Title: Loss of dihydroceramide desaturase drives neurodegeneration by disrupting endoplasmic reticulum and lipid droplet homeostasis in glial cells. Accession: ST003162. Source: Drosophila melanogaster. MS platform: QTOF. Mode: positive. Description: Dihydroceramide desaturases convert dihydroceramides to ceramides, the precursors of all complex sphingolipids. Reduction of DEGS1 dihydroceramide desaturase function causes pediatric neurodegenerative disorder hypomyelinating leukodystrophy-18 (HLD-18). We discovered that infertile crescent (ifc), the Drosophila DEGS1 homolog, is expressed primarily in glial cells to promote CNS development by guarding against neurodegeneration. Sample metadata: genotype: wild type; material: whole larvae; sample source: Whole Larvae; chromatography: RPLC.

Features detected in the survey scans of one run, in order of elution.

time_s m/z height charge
125 91.054 3.7e3 -
125 568.254 2.3e3 1
125 79.054 2.0e3 -
125 1016.690 1.9e3 -
125 99.045 1.5e3 -
125 279.093 1.1e4 1
125 454.300 2.2e3 -
125 87.044 1.9e3 -
125 1016.779 1.5e3 -
126 380.213 4.5e3 1
126 630.399 7.1e3 1
127 498.362 6.6e3 1
127 113.081 2.1e3 -
127 196.205 2.0e3 -
127 1162.309 1.4e3 -
128 424.291 1.8e3 -
128 426.306 4.0e3 1
128 498.327 3.4e3 1
128 1016.604 1.5e3 -
128 235.190 1.5e3 -
129 374.290 2.8e3 -
129 1118.357 1.6e3 -
129 500.379 7.9e3 1
129 415.212 3.5e3 1
130 453.168 1.7e3 -
130 398.312 2.1e3 1
130 432.231 1.9e3 -
130 516.332 1.9e3 1
131 291.217 3.3e3 1
131 380.255 2.2e3 -
131 308.243 1.5e3 -
132 123.052 2.3e3 -
132 225.112 1.8e3 -
133 131.053 1.7e3 -
133 498.804 1.6e3 -
133 397.379 1.5e3 -
133 274.274 6.4e3 1
133 242.917 2.5e3 -
133 357.286 1.6e3 -
134 1162.061 1.5e3 -
